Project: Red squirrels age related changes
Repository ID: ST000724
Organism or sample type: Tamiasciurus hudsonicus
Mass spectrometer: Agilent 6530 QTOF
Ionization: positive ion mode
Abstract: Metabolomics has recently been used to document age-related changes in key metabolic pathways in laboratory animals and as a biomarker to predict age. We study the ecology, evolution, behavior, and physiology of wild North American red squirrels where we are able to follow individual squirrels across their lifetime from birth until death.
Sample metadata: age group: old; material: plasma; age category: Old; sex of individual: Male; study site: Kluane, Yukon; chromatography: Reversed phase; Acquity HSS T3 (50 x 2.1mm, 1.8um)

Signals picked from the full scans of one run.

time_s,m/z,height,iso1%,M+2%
675,151.051,3.0e3,-,-
676,227.126,1.8e4,13,-
676,184.995,3.3e3,-,-
677,195.099,1.4e4,9,-
677,717.822,8.8e3,76,-
677,155.107,7.7e3,14,-
679,217.048,1.9e4,12,-
679,163.040,8.4e3,15,-
679,613.340,5.8e3,29,7
679,318.166,3.9e3,32,-
679,608.385,3.0e3,26,-
681,686.271,3.3e3,75,-
682,678.289,1.5e4,68,-
682,457.850,6.0e3,58,-
682,184.991,3.5e3,-,-
683,302.196,4.9e3,19,-
686,184.994,3.7e3,-,-
690,229.141,5.7e3,-,-
693,258.206,5.5e3,-,-
693,239.126,3.2e3,-,-
694,184.992,3.4e3,-,-
694,157.122,1.2e4,14,-
694,139.112,1.1e4,11,-
694,209.116,4.1e3,-,-
695,197.115,1.6e4,11,-
695,273.160,3.7e3,22,-
695,267.122,5.6e3,15,-
703,862.282,2.9e3,35,-
703,227.128,4.2e3,-,-
703,171.104,3.3e3,-,-
704,267.122,1.7e4,18,7
704,211.096,6.4e3,-,-
704,209.118,3.0e3,21,-
704,171.102,3.0e3,-,-
705,850.291,1.3e4,83,-
705,842.809,1.1e4,90,-
705,858.276,7.7e3,75,-
705,869.267,3.2e3,59,27
706,861.282,3.8e3,78,-
706,842.308,1.5e4,-,-
707,857.776,4.0e3,-,-
707,180.066,3.5e3,-,-
707,864.290,2.9e3,91,-
707,657.368,3.2e3,35,-
708,340.179,3.4e3,32,-
711,584.542,5.4e3,-,-
711,191.085,5.7e3,-,-
711,584.294,4.1e3,92,-
712,213.068,3.5e3,-,-
714,257.225,4.0e3,26,-
714,184.992,3.6e3,-,-
715,548.316,7.9e3,34,13
715,183.101,4.3e3,17,-
717,253.110,3.0e3,-,-
718,230.176,1.9e4,15,-
721,258.207,6.9e3,17,-
722,297.168,3.0e3,17,-
722,273.654,3.8e3,32,-
723,383.122,5.9e3,26,-
727,227.126,4.7e3,-,-
729,552.764,3.3e3,56,-
734,362.192,3.6e3,28,-
736,151.076,8.7e3,-,-
738,249.111,1.7e4,14,-
738,209.117,9.9e3,-,-
738,355.128,3.0e3,-,-
739,227.129,5.7e3,-,-
739,301.120,3.8e3,-,-
740,223.096,1.1e4,-,-
740,183.102,4.3e3,17,-
740,184.992,3.9e3,-,-
743,197.115,5.1e3,-,-
747,188.165,8.3e3,15,-
747,319.117,3.2e3,24,-
747,155.107,1.1e4,12,-
747,238.142,3.2e3,-,-
747,173.117,3.2e3,-,-
758,384.207,3.2e3,37,-
760,184.989,4.0e3,-,-
761,243.080,5.1e3,-,-
762,265.061,6.4e3,14,-
764,184.992,4.3e3,-,-
771,215.105,1.7e4,17,4
772,175.112,5.4e3,-,-
772,184.990,3.9e3,-,-
773,559.654,4.5e3,101,-
774,537.783,4.8e3,73,-
779,157.122,5.9e3,-,-
780,197.116,5.1e3,16,-
780,139.112,5.6e3,16,-
790,292.192,3.3e3,-,-
791,225.111,1.3e4,14,-
791,314.233,6.9e3,-,-
791,401.205,6.8e3,23,14
791,230.097,4.1e3,-,-
791,301.091,2.9e3,-,-
791,185.117,5.6e3,16,-
792,315.137,5.7e3,16,-
792,450.229,3.7e3,29,-
793,283.201,3.4e3,-,-
